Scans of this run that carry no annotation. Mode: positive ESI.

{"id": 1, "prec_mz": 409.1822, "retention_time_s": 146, "ions": {"409.1831": 1.000,"407.1871": 0.333,"233.0744": 0.012,"212.8983": 0.011,"251.0866": 0.011,"163.0229": 0.010,"324.2026": 0.010,"330.0775": 0.009,"385.0049": 0.009,"149.0151": 0.009,"207.0500": 0.009,"342.9622": 0.008,"212.0361": 0.008,"237.9679": 0.008,"266.1433": 0.008,"347.0910": 0.008,"367.0989": 0.008,"275.1062": 0.008,"391.2415": 0.008,"124.0207": 0.007,"174.9975": 0.007,"254.0390": 0.007,"384.0211": 0.007,"217.1038": 0.007,"259.0786": 0.007,"372.2135": 0.007,"371.2080": 0.006,"156.0146": 0.006,"331.1808": 0.006,"364.1663": 0.006,"404.0068": 0.006,"347.2056": 0.006,"136.0778": 0.006,"230.9529": 0.006,"361.3034": 0.006,"181.0343": 0.005}}

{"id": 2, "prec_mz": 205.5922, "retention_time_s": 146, "ions": {"161.0647": 1.000,"183.0775": 0.908,"189.0421": 0.423,"145.0174": 0.266,"163.0300": 0.214,"181.0414": 0.166,"139.0514": 0.153,"148.0573": 0.105,"100.9893": 0.088,"156.0122": 0.069,"126.0432": 0.055,"162.0674": 0.053,"153.9749": 0.045,"157.0151": 0.041,"160.0682": 0.040,"84.9566": 0.037,"149.1301": 0.035,"165.0755": 0.034,"184.0739": 0.032,"189.1428": 0.032,"127.0454": 0.030,"159.0281": 0.030,"93.0584": 0.029,"164.0312": 0.028,"174.0718": 0.028,"155.8317": 0.027,"190.0397": 0.027,"124.9896": 0.026,"184.0226": 0.026,"147.0807": 0.024}}

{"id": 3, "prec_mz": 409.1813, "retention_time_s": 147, "ions": {"407.1875": 1.000,"409.1827": 0.664,"349.1829": 0.142,"277.0905": 0.027,"207.0511": 0.018,"350.1785": 0.017,"407.1183": 0.013,"351.1855": 0.012,"365.1466": 0.010}}

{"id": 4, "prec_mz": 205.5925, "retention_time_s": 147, "ions": {"183.0783": 1.000,"161.0641": 0.604,"163.0275": 0.207,"139.0511": 0.138,"181.0383": 0.126,"148.0573": 0.122,"189.0423": 0.069,"145.0166": 0.068,"126.0469": 0.039,"100.9910": 0.035,"153.9740": 0.029,"113.0364": 0.025,"135.0482": 0.024,"182.0795": 0.024,"92.9403": 0.021,"180.9909": 0.020,"175.0747": 0.018}}

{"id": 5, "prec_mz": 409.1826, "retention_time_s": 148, "ions": {"407.1884": 1.000,"349.1831": 0.136,"409.1855": 0.105,"350.1872": 0.022}}

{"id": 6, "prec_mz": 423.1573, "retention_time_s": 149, "ions": {"423.1585": 1.000,"421.1672": 0.837,"363.1572": 0.102,"207.0512": 0.063,"251.0835": 0.058,"277.0937": 0.051,"221.0697": 0.025,"319.1364": 0.024,"321.1180": 0.024,"364.1611": 0.024,"321.1479": 0.020,"233.0639": 0.019,"335.1362": 0.019,"159.0374": 0.019,"365.1482": 0.019,"339.3243": 0.018,"337.1048": 0.018,"155.1530": 0.017,"177.0450": 0.017,"328.1324": 0.016,"291.1154": 0.016,"297.0927": 0.016,"319.1078": 0.016,"320.1022": 0.016,"156.0148": 0.015,"199.0244": 0.015,"251.0598": 0.015,"336.0874": 0.015,"227.1238": 0.014,"189.0504": 0.013,"193.9076": 0.013,"335.0791": 0.013,"394.2219": 0.013,"417.4267": 0.013,"88.0394": 0.012,"145.0143": 0.012}}

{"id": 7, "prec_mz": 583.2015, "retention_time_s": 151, "ions": {"583.2009": 1.000,"463.2474": 0.155,"375.1991": 0.054,"483.2668": 0.051,"464.2590": 0.046,"84.0835": 0.034,"481.2701": 0.034,"581.3126": 0.033,"475.0664": 0.031,"228.0980": 0.030,"468.3186": 0.030,"151.1078": 0.029,"240.0524": 0.029,"334.9519": 0.028,"507.3423": 0.028,"403.3213": 0.027,"193.0430": 0.026,"313.2501": 0.026,"335.6553": 0.026,"381.0613": 0.026,"480.8887": 0.026,"143.0850": 0.025,"209.0605": 0.025,"314.8589": 0.025,"355.1341": 0.025,"471.9896": 0.024,"567.2789": 0.024,"221.0757": 0.023,"457.2087": 0.022,"463.1417": 0.021,"210.0498": 0.020,"449.5491": 0.020,"482.2549": 0.020,"239.0840": 0.019,"503.2126": 0.019,"539.8970": 0.019}}

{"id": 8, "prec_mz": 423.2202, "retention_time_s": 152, "ions": {"423.2209": 1.000,"421.1646": 0.550,"363.1673": 0.036,"305.1566": 0.030,"99.0424": 0.027,"377.9203": 0.027,"393.0235": 0.027,"215.0882": 0.026,"262.1271": 0.026,"77.0062": 0.025,"320.0018": 0.024,"121.0998": 0.023,"245.9860": 0.022,"313.2155": 0.022,"338.2069": 0.021,"225.0830": 0.020,"237.0868": 0.020,"372.8850": 0.020,"384.9557": 0.020,"420.8243": 0.020,"82.0760": 0.019,"187.0165": 0.019,"233.0330": 0.019,"251.1614": 0.019,"343.2079": 0.019,"368.9699": 0.019,"399.1681": 0.019,"199.0073": 0.018,"233.0563": 0.018,"271.9334": 0.018,"305.1025": 0.018,"360.9804": 0.018,"256.8654": 0.017,"421.2229": 0.017,"150.0277": 0.015}}

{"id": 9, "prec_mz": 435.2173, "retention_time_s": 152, "ions": {"435.2159": 1.000,"349.1791": 0.341,"433.2198": 0.177,"378.8073": 0.124,"133.0882": 0.117,"247.9288": 0.117,"335.0002": 0.117,"163.0036": 0.110,"168.0277": 0.107,"165.1341": 0.104,"355.9943": 0.100,"340.2010": 0.097,"432.4057": 0.094,"431.0502": 0.087,"208.0080": 0.084,"333.0409": 0.084,"376.9199": 0.084,"121.0904": 0.080,"233.0611": 0.080,"372.2274": 0.080,"117.0676": 0.077,"229.0530": 0.077,"293.1333": 0.077,"227.1906": 0.074,"177.0959": 0.067,"350.1927": 0.067,"387.8740": 0.067,"131.0705": 0.064,"309.1437": 0.064,"345.0611": 0.064,"371.1714": 0.064,"416.2521": 0.064,"245.1285": 0.060,"305.1643": 0.060,"384.8738": 0.060,"432.2506": 0.060}}

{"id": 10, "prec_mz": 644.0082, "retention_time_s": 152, "ions": {"641.2424": 1.000,"642.2501": 0.670,"437.2409": 0.550,"641.0133": 0.486,"481.2844": 0.468,"641.5145": 0.468,"640.3204": 0.459,"602.0283": 0.413,"521.5026": 0.376,"625.2763": 0.367,"605.2595": 0.358,"445.1543": 0.330,"474.0330": 0.330,"482.2574": 0.330,"642.3054": 0.312,"314.0316": 0.303,"627.3241": 0.303,"381.9706": 0.293,"400.0327": 0.293,"635.0242": 0.293,"304.0418": 0.266,"483.2671": 0.266,"519.1487": 0.266,"522.0171": 0.266,"95.0479": 0.257,"483.2371": 0.257,"287.1527": 0.239,"195.0592": 0.229,"374.9560": 0.220,"507.9964": 0.220,"331.1707": 0.202,"333.0633": 0.202,"438.0858": 0.202,"549.2815": 0.202,"603.0138": 0.202,"641.9894": 0.202}}

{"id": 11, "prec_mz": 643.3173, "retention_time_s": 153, "ions": {"643.3134": 1.000,"640.3223": 0.155,"481.2593": 0.154,"641.2435": 0.142,"227.1056": 0.101,"602.0242": 0.096,"641.3461": 0.065,"197.0866": 0.056,"578.3593": 0.052,"640.3655": 0.049,"418.9978": 0.046,"641.0084": 0.046,"323.0586": 0.045,"398.4820": 0.041,"440.0304": 0.041,"469.1933": 0.041,"265.0001": 0.039,"641.1537": 0.039,"641.1849": 0.039,"251.1647": 0.038,"291.1030": 0.038,"485.3809": 0.038,"409.1413": 0.037,"417.0504": 0.037,"602.9188": 0.037,"583.7872": 0.035,"292.9178": 0.034,"344.1401": 0.034,"563.0623": 0.034,"207.0542": 0.032,"426.2715": 0.032,"89.0621": 0.031,"272.9707": 0.030,"339.8331": 0.030,"622.0181": 0.030,"641.0918": 0.030}}

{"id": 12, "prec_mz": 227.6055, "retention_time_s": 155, "ions": {"205.0908": 1.000,"183.0778": 0.542,"161.0633": 0.488,"207.0525": 0.360,"189.0417": 0.193,"139.0508": 0.164,"145.0166": 0.154,"163.0266": 0.139,"181.0380": 0.117,"148.0566": 0.108,"174.0729": 0.074,"206.0932": 0.058,"208.0582": 0.052,"100.9919": 0.046,"126.0424": 0.038,"225.0635": 0.037,"163.0653": 0.036,"196.0856": 0.035,"118.9976": 0.033,"204.9647": 0.032,"89.0605": 0.031,"207.0865": 0.031,"226.0657": 0.029,"190.0466": 0.029,"223.9277": 0.029,"135.0479": 0.028,"192.9787": 0.027,"141.0498": 0.026,"109.8757": 0.025,"194.0996": 0.024,"130.0136": 0.024}}

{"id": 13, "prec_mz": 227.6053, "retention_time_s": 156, "ions": {"205.0909": 1.000,"183.0764": 0.772,"207.0526": 0.566,"161.0632": 0.374,"163.0261": 0.282,"189.0417": 0.232,"139.0535": 0.162,"152.0575": 0.132,"181.0380": 0.130,"145.0165": 0.126,"174.0730": 0.095,"225.0665": 0.084,"126.0432": 0.072,"89.0591": 0.071,"182.0340": 0.062,"205.2163": 0.048,"148.9955": 0.041,"205.0402": 0.040,"110.1236": 0.038,"181.0159": 0.038,"187.0251": 0.037,"117.0370": 0.036,"185.0793": 0.036,"201.0392": 0.036,"218.1019": 0.036,"189.9583": 0.035,"160.0504": 0.034,"155.9814": 0.032,"204.9644": 0.032,"209.0325": 0.030,"142.9986": 0.029}}

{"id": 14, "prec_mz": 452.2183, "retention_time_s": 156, "ions": {"452.2177": 1.000,"393.2092": 0.584,"394.2133": 0.091}}

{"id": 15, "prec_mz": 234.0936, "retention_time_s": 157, "ions": {"234.0930": 1.000,"183.0765": 0.323,"161.0650": 0.195,"168.0564": 0.130,"139.0513": 0.125,"126.0443": 0.107,"160.0449": 0.101,"147.0368": 0.098,"146.0405": 0.097,"152.0639": 0.086,"189.0421": 0.079,"205.1021": 0.065,"207.0518": 0.062,"174.0683": 0.055,"182.0609": 0.054,"196.0843": 0.051,"203.0729": 0.050,"187.0264": 0.043,"221.0683": 0.043,"126.0873": 0.040,"228.9630": 0.037,"181.0586": 0.036,"135.0463": 0.034,"212.0838": 0.034,"145.0187": 0.033,"138.0306": 0.032,"163.0181": 0.031,"187.0047": 0.031,"211.1076": 0.030,"148.0587": 0.028,"115.0003": 0.027,"137.0282": 0.026,"159.0503": 0.026,"113.0340": 0.025,"184.0793": 0.025,"209.9801": 0.025}}

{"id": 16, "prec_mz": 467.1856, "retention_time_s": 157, "ions": {"465.1942": 1.000,"467.1827": 0.688,"407.1883": 0.179,"277.0933": 0.065,"365.1501": 0.049,"408.1992": 0.047,"163.0246": 0.027,"278.0886": 0.023,"409.1815": 0.020,"251.0881": 0.018,"118.0843": 0.018,"155.0330": 0.018,"289.2525": 0.017,"165.0887": 0.017,"75.0464": 0.016,"331.8855": 0.016,"465.3240": 0.016,"346.1570": 0.016,"415.7625": 0.016,"246.9857": 0.015,"401.4716": 0.015,"410.1752": 0.015,"465.0804": 0.015,"349.1777": 0.015,"145.0184": 0.014,"450.1847": 0.014,"464.5393": 0.014,"465.1259": 0.014,"135.0414": 0.013,"207.0519": 0.013,"215.1474": 0.013,"426.8672": 0.013,"98.9768": 0.012,"130.0656": 0.012,"190.0587": 0.012,"383.3828": 0.011}}

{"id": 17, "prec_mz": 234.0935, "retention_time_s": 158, "ions": {"234.0940": 1.000,"183.0758": 0.219,"205.0949": 0.142,"161.0671": 0.130,"159.0497": 0.122,"181.0439": 0.103,"196.0812": 0.078,"152.0637": 0.074,"85.0609": 0.072,"185.0698": 0.070,"189.0428": 0.062,"213.0784": 0.060,"130.0467": 0.056,"169.0031": 0.056,"212.8462": 0.056,"215.1859": 0.054,"215.1043": 0.052,"217.1314": 0.052,"216.8760": 0.047,"168.0581": 0.045,"199.8054": 0.045,"222.0640": 0.045,"207.0524": 0.035}}

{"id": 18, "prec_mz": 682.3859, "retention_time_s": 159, "ions": {"682.3869": 1.000,"569.3091": 0.589,"89.0595": 0.351,"503.2964": 0.338,"525.2865": 0.311,"663.2839": 0.311,"172.1130": 0.285,"191.0000": 0.238,"557.2153": 0.219,"652.7914": 0.219,"601.2457": 0.212,"135.0882": 0.205,"372.9907": 0.205,"621.2208": 0.205,"679.4041": 0.185,"680.2679": 0.185,"116.9841": 0.179,"328.0462": 0.179,"442.5012": 0.172,"587.5911": 0.172,"179.1294": 0.166,"526.2839": 0.166,"160.9822": 0.159,"207.0538": 0.159,"513.1771": 0.159,"599.2336": 0.159,"480.0848": 0.152,"601.1814": 0.152,"679.2102": 0.152,"408.0111": 0.146,"495.5245": 0.146,"535.2677": 0.146,"645.3292": 0.146,"85.0268": 0.139,"476.0990": 0.139,"525.4659": 0.139}}

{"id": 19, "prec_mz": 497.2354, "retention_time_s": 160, "ions": {"497.2356": 1.000,"495.2417": 0.248,"271.1292": 0.019,"146.9046": 0.016,"494.2543": 0.013,"379.0716": 0.013,"407.1833": 0.010,"330.1829": 0.010,"443.6781": 0.010,"452.1299": 0.010,"292.1082": 0.010,"289.1584": 0.009,"309.9929": 0.009,"451.2056": 0.009,"377.1978": 0.008,"495.1745": 0.008,"176.9090": 0.008,"277.0966": 0.008,"375.9631": 0.008,"130.0856": 0.008,"260.1189": 0.008,"290.1300": 0.008,"332.0792": 0.007,"369.0918": 0.007,"375.0977": 0.006,"453.2125": 0.006,"450.1364": 0.006,"299.0962": 0.006,"333.0219": 0.006,"489.8961": 0.006,"495.0458": 0.006,"89.0556": 0.006,"225.0968": 0.006,"376.9937": 0.006,"452.2294": 0.006,"317.0044": 0.005}}

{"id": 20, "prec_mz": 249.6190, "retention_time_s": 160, "ions": {"227.1030": 1.000,"207.0551": 0.605,"161.0631": 0.527,"183.0785": 0.482,"233.0694": 0.466,"205.0907": 0.434,"163.0290": 0.303,"189.0437": 0.230,"145.0164": 0.194,"174.0723": 0.172,"181.0387": 0.156,"218.0988": 0.110,"196.0847": 0.110,"89.0603": 0.076,"225.0643": 0.076,"193.0620": 0.070,"126.0431": 0.068,"139.0540": 0.064,"229.1018": 0.057,"215.0596": 0.054,"234.0735": 0.049,"152.0587": 0.046,"85.0866": 0.038,"228.1102": 0.038}}

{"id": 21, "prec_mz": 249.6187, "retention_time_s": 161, "ions": {"227.1039": 1.000,"207.0550": 0.524,"233.0681": 0.368,"205.0920": 0.350,"163.0279": 0.299,"183.0765": 0.291,"189.0423": 0.284,"161.0634": 0.275,"139.0523": 0.146,"181.0392": 0.128,"145.0175": 0.114,"174.0734": 0.084,"196.0875": 0.079,"148.0580": 0.073,"208.0580": 0.071,"218.0968": 0.064,"225.0690": 0.063,"142.9988": 0.057,"152.0589": 0.055,"228.1040": 0.049,"182.0672": 0.041,"215.0580": 0.041,"234.0687": 0.039}}

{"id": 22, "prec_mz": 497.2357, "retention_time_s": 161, "ions": {"497.2350": 1.000,"495.2424": 0.139,"295.1072": 0.009,"453.1973": 0.009,"481.1528": 0.007,"437.2324": 0.007,"277.0753": 0.006,"337.0731": 0.006,"321.1039": 0.006,"365.1429": 0.006,"290.2446": 0.006,"469.3171": 0.006,"490.7437": 0.005}}

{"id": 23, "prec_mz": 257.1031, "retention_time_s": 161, "ions": {"257.1032": 1.000,"147.0361": 0.739,"160.0456": 0.357,"182.0582": 0.308,"178.9990": 0.259,"205.0158": 0.233,"235.0913": 0.212,"138.0340": 0.197,"204.0738": 0.177,"89.0603": 0.172,"249.0402": 0.160,"160.9861": 0.153,"231.0330": 0.131,"247.0294": 0.117,"181.0608": 0.107,"134.9728": 0.091,"183.0607": 0.087,"116.9618": 0.083,"161.0475": 0.077,"207.0206": 0.071,"184.9400": 0.067,"139.0311": 0.055,"184.0618": 0.055,"205.0781": 0.055,"222.0194": 0.052,"198.0678": 0.051,"221.9882": 0.051,"188.0085": 0.049,"194.1576": 0.047,"232.0425": 0.047,"234.7808": 0.045,"139.9795": 0.044,"236.0874": 0.044,"148.0294": 0.043,"184.0087": 0.043,"250.0396": 0.040}}

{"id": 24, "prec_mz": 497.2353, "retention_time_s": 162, "ions": {"495.2404": 1.000,"497.2365": 0.265,"437.2355": 0.126,"438.2374": 0.020}}

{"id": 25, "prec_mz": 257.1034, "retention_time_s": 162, "ions": {"257.1024": 1.000,"147.0377": 0.447,"205.0163": 0.265,"160.0450": 0.223,"178.9990": 0.174,"204.0717": 0.168,"160.9888": 0.119,"182.0553": 0.118,"183.0737": 0.101,"249.0372": 0.101,"148.0372": 0.091,"223.0234": 0.082,"174.0697": 0.070,"205.0847": 0.070,"89.0576": 0.069,"226.0824": 0.068,"138.0327": 0.065,"251.0768": 0.064,"206.0219": 0.061,"173.9971": 0.060,"234.0968": 0.060,"235.0893": 0.057,"248.0348": 0.055,"203.0873": 0.051,"231.0398": 0.051,"125.0209": 0.049,"159.0505": 0.046,"225.0699": 0.042,"151.0258": 0.039,"167.0166": 0.038,"177.9873": 0.038,"246.0451": 0.037}}

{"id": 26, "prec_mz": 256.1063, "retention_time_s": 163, "ions": {"256.1063": 1.000,"227.1060": 0.215,"183.0813": 0.202,"155.0452": 0.194,"205.0900": 0.166,"174.0722": 0.146,"225.0856": 0.129,"168.0530": 0.122,"161.0636": 0.116,"181.0592": 0.108,"207.0558": 0.108,"159.0463": 0.107,"152.0621": 0.094,"233.0664": 0.092,"78.9708": 0.074,"125.0285": 0.074,"176.0596": 0.072,"169.0503": 0.069,"251.0722": 0.069,"117.0377": 0.064,"160.0456": 0.056,"83.0889": 0.055,"163.0330": 0.055,"239.0617": 0.055,"115.0053": 0.052,"126.0430": 0.047,"173.9938": 0.047,"181.0328": 0.047,"182.0568": 0.047,"189.0440": 0.047,"146.0406": 0.045,"195.1215": 0.042,"205.0309": 0.041,"209.0598": 0.041,"159.0073": 0.039,"179.0230": 0.039}}

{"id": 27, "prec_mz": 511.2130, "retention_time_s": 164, "ions": {"509.2194": 1.000,"511.2137": 0.473,"451.2157": 0.132,"393.2103": 0.049,"452.2206": 0.025,"394.2155": 0.021,"451.1748": 0.019,"426.0786": 0.016,"402.9113": 0.015,"189.0427": 0.014,"454.2134": 0.014,"428.0833": 0.013,"470.0286": 0.012,"443.6514": 0.012,"89.0582": 0.012,"179.1059": 0.011,"451.2589": 0.011,"481.2418": 0.011,"133.0152": 0.010,"423.3162": 0.010,"432.6860": 0.010}}

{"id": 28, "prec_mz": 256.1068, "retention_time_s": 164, "ions": {"256.1087": 1.000,"161.0697": 0.211,"227.1013": 0.208,"205.0908": 0.154,"189.0477": 0.148,"130.0258": 0.142,"183.0769": 0.127,"89.0662": 0.112,"249.0434": 0.109,"197.1169": 0.106,"148.0518": 0.100,"163.0257": 0.091,"182.0562": 0.091,"214.1086": 0.088,"219.0630": 0.085,"116.9283": 0.082,"125.0930": 0.082,"225.0930": 0.082,"152.0631": 0.079,"168.0490": 0.076,"181.0346": 0.076,"168.9989": 0.073,"202.0907": 0.073,"237.0655": 0.073,"88.8794": 0.069,"186.1046": 0.069,"137.0069": 0.066,"246.1132": 0.066,"118.9455": 0.063,"127.0759": 0.060,"251.0731": 0.060,"215.0651": 0.054}}

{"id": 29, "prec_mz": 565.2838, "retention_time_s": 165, "ions": {"565.2855": 1.000,"147.0481": 0.080,"157.0233": 0.074,"285.0172": 0.071,"419.2133": 0.067,"390.0845": 0.057,"257.0969": 0.054,"302.9693": 0.051,"507.0132": 0.051,"133.0856": 0.049,"277.0876": 0.049,"507.2899": 0.049,"156.0134": 0.048,"283.1131": 0.046,"173.0857": 0.044,"237.0515": 0.044,"143.0819": 0.041,"279.1973": 0.041,"378.0930": 0.041,"476.5720": 0.039,"520.0407": 0.039,"549.1925": 0.038,"372.0353": 0.036,"439.4821": 0.036,"529.3351": 0.036,"547.3337": 0.036,"253.1923": 0.034,"292.9875": 0.034,"341.0618": 0.034,"451.2541": 0.034,"475.1145": 0.034,"519.6878": 0.034,"244.1195": 0.033,"251.0774": 0.033,"115.9591": 0.031,"217.0932": 0.031}}

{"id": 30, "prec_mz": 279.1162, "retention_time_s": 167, "ions": {"279.1178": 1.000,"160.0449": 0.416,"182.0590": 0.399,"204.0686": 0.384,"249.0435": 0.318,"147.0376": 0.232,"178.9984": 0.224,"89.0566": 0.180,"205.0132": 0.180,"138.0338": 0.160,"223.0279": 0.118,"206.0143": 0.117,"235.0915": 0.112,"231.0266": 0.100,"162.9898": 0.095,"226.0831": 0.089,"250.0438": 0.083,"275.0545": 0.083,"136.9710": 0.080,"180.0069": 0.078,"213.9178": 0.077,"222.0177": 0.077,"244.0506": 0.077,"258.1163": 0.077,"160.9859": 0.072,"152.0574": 0.065,"247.0350": 0.065,"174.0815": 0.063,"139.0344": 0.061,"174.0003": 0.060,"204.8999": 0.060,"257.1056": 0.060,"261.1770": 0.058,"155.0475": 0.057}}

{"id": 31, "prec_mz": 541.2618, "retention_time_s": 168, "ions": {"539.2672": 1.000,"541.2632": 0.273,"481.2618": 0.132,"482.2655": 0.019}}

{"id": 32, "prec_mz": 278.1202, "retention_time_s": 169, "ions": {"278.1198": 1.000,"183.0774": 0.105,"161.0662": 0.095,"227.1050": 0.092,"205.0891": 0.075,"203.0856": 0.070,"160.0444": 0.067,"159.0491": 0.066,"145.0148": 0.052,"221.0651": 0.049,"155.0470": 0.048,"249.8872": 0.048,"235.0854": 0.047,"249.1165": 0.045,"196.0847": 0.044,"149.0305": 0.042,"133.0188": 0.041,"174.0652": 0.041,"155.0194": 0.039,"204.0798": 0.039,"205.0380": 0.038,"259.0974": 0.036,"182.0475": 0.035,"257.0989": 0.035,"267.0299": 0.035,"164.0682": 0.034,"176.9856": 0.034,"127.0076": 0.033,"147.0339": 0.032,"160.9739": 0.032,"216.0367": 0.031,"233.0658": 0.031,"256.0625": 0.031,"265.1073": 0.031,"186.9856": 0.028,"207.0584": 0.026}}

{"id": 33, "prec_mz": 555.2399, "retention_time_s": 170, "ions": {"553.2441": 1.000,"555.2413": 0.703,"495.2405": 0.179,"437.2366": 0.092,"496.2369": 0.030,"381.1204": 0.028,"507.9607": 0.027,"439.2377": 0.027,"553.1696": 0.026,"427.9280": 0.025,"517.5704": 0.025,"552.7368": 0.024,"273.1339": 0.023,"337.0415": 0.021,"446.0321": 0.021,"497.2485": 0.021,"347.1301": 0.020,"503.6928": 0.020,"183.1169": 0.019,"469.6543": 0.019,"112.0476": 0.018,"277.0945": 0.018,"313.3512": 0.018,"331.1751": 0.017,"435.9987": 0.017,"469.1587": 0.017,"553.3301": 0.017,"385.2311": 0.017,"239.0798": 0.016,"340.0981": 0.016,"435.1133": 0.016,"233.0699": 0.015,"377.1098": 0.015,"394.2198": 0.015,"409.0833": 0.015,"442.4101": 0.015}}

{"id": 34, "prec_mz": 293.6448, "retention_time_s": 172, "ions": {"271.1304": 1.000,"277.0944": 0.491,"251.0790": 0.481,"207.0540": 0.472,"233.0687": 0.448,"249.1162": 0.360,"161.0643": 0.313,"183.0781": 0.282,"218.0995": 0.220,"196.0856": 0.219,"189.0416": 0.209,"163.0272": 0.203,"145.0172": 0.199,"227.1060": 0.171,"174.0733": 0.150,"205.0923": 0.149,"240.1101": 0.118,"278.0960": 0.089,"225.0625": 0.082,"181.0355": 0.059,"252.0863": 0.058,"272.1305": 0.055,"139.0529": 0.055,"89.0592": 0.053,"262.1289": 0.048,"126.0443": 0.044,"152.0580": 0.043}}

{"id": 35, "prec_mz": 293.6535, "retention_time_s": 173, "ions": {"271.1306": 1.000,"249.1167": 0.588,"233.0694": 0.568,"207.0536": 0.480,"251.0807": 0.473,"277.0941": 0.425,"196.0858": 0.361,"218.0973": 0.353,"161.0633": 0.338,"189.0438": 0.249,"227.1041": 0.220,"145.0179": 0.211,"205.0929": 0.161,"183.0768": 0.158,"163.0259": 0.141,"174.0723": 0.133,"240.1106": 0.130,"148.0554": 0.084,"181.0377": 0.079,"278.1025": 0.074,"208.0586": 0.071,"259.0815": 0.070,"89.0583": 0.067,"139.0522": 0.067,"234.0726": 0.055,"225.0613": 0.050,"271.0952": 0.049,"152.0629": 0.047,"253.0798": 0.044}}

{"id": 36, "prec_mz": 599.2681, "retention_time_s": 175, "ions": {"597.2712": 1.000,"599.2640": 0.620,"539.2697": 0.125,"540.2620": 0.056,"483.4523": 0.039,"512.9493": 0.039,"175.0786": 0.034,"596.3743": 0.033,"89.0642": 0.033,"190.1692": 0.030,"337.1358": 0.030,"96.0437": 0.029,"133.0859": 0.029,"481.2581": 0.028,"596.9026": 0.028,"466.6956": 0.027,"256.9230": 0.026,"229.9224": 0.026,"262.9898": 0.026,"297.0886": 0.026,"380.1224": 0.026,"423.1292": 0.026,"536.4489": 0.026,"597.1883": 0.026,"226.9666": 0.025,"277.0833": 0.025,"331.1766": 0.025,"557.1141": 0.025,"562.9086": 0.025,"353.1111": 0.024,"497.2261": 0.024,"527.4297": 0.024,"207.0508": 0.023,"341.1909": 0.023,"521.1925": 0.023,"193.0441": 0.022}}

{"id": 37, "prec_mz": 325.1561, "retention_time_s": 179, "ions": {"325.1564": 1.000,"147.0353": 0.401,"323.1440": 0.144,"323.6541": 0.120,"89.0584": 0.106,"205.0174": 0.096,"229.0632": 0.082,"160.0460": 0.078,"204.0695": 0.076,"181.0611": 0.070,"144.0773": 0.066,"176.0585": 0.066,"164.0687": 0.064,"220.0973": 0.062,"138.0292": 0.060,"183.1038": 0.060,"241.1102": 0.060,"202.9973": 0.056,"133.0864": 0.050,"153.0886": 0.046,"307.1584": 0.044,"156.0330": 0.042,"175.1266": 0.042,"280.0895": 0.042,"225.0736": 0.040,"231.0864": 0.038,"305.0264": 0.036,"182.0548": 0.032}}

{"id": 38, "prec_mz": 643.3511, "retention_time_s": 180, "ions": {"643.3524": 1.000,"641.2931": 0.268,"583.2932": 0.040,"640.9995": 0.037,"584.2925": 0.034,"641.5142": 0.018,"525.3046": 0.014,"394.2371": 0.012,"349.1776": 0.011,"485.2885": 0.011,"337.0915": 0.010,"583.1735": 0.010,"451.2123": 0.010,"539.2736": 0.010,"625.1833": 0.010,"133.0885": 0.010,"207.0495": 0.009,"242.1387": 0.009,"408.9256": 0.009,"422.8197": 0.009,"537.2825": 0.009,"618.8187": 0.009,"185.1266": 0.009,"226.0749": 0.009,"247.9265": 0.009,"347.1411": 0.009,"521.5635": 0.009,"224.9575": 0.009,"453.1837": 0.009,"580.3992": 0.009,"629.6255": 0.009,"180.8751": 0.008,"507.4229": 0.008,"88.0444": 0.008,"381.1447": 0.008}}

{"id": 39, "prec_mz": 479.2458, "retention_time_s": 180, "ions": {"479.2482": 1.000,"135.0204": 0.092,"471.2396": 0.053,"133.0862": 0.052,"337.1676": 0.032,"244.1171": 0.031,"151.0783": 0.026,"373.1450": 0.023,"177.1113": 0.022,"218.0971": 0.022,"293.9975": 0.022,"294.0986": 0.021,"413.0305": 0.021,"357.1896": 0.021,"401.0321": 0.019,"109.0038": 0.019,"290.8846": 0.019,"417.1834": 0.019,"98.9855": 0.018,"134.0902": 0.018,"238.1074": 0.018,"191.0905": 0.017,"296.1157": 0.017,"377.4082": 0.017,"455.1708": 0.017,"476.2841": 0.017,"477.2012": 0.017,"153.0375": 0.017,"178.0800": 0.017,"196.9867": 0.017,"313.8987": 0.017,"393.1635": 0.017,"460.2332": 0.017,"156.0762": 0.016,"179.0496": 0.015,"235.0611": 0.015}}

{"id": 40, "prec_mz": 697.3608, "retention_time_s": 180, "ions": {"697.3660": 1.000,"635.3884": 0.130,"87.0429": 0.082,"89.0603": 0.065,"130.0780": 0.056,"476.9124": 0.051,"127.0421": 0.049,"133.0862": 0.048,"177.1095": 0.045,"487.1243": 0.045,"673.4484": 0.039,"417.4160": 0.037,"149.0183": 0.036,"200.9760": 0.036,"539.0490": 0.036,"636.3952": 0.036,"679.4143": 0.035,"222.1496": 0.033,"656.9574": 0.033,"222.1185": 0.032,"638.3934": 0.032,"515.2422": 0.030,"376.8582": 0.029,"386.8335": 0.029,"411.2137": 0.029,"541.9171": 0.029,"695.1670": 0.029,"314.9199": 0.025,"213.0517": 0.024,"407.1043": 0.024,"606.3251": 0.024,"673.1664": 0.024,"693.2715": 0.024,"171.1009": 0.023,"321.1052": 0.023,"359.1148": 0.023}}

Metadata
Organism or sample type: Homo sapiens
Acquired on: maXis impact HD
Study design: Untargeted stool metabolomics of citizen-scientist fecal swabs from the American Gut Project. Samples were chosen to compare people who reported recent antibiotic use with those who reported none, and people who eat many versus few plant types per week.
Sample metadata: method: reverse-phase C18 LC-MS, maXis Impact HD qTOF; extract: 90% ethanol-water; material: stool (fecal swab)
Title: American Gut Phase 1 - Metabolomics
Repository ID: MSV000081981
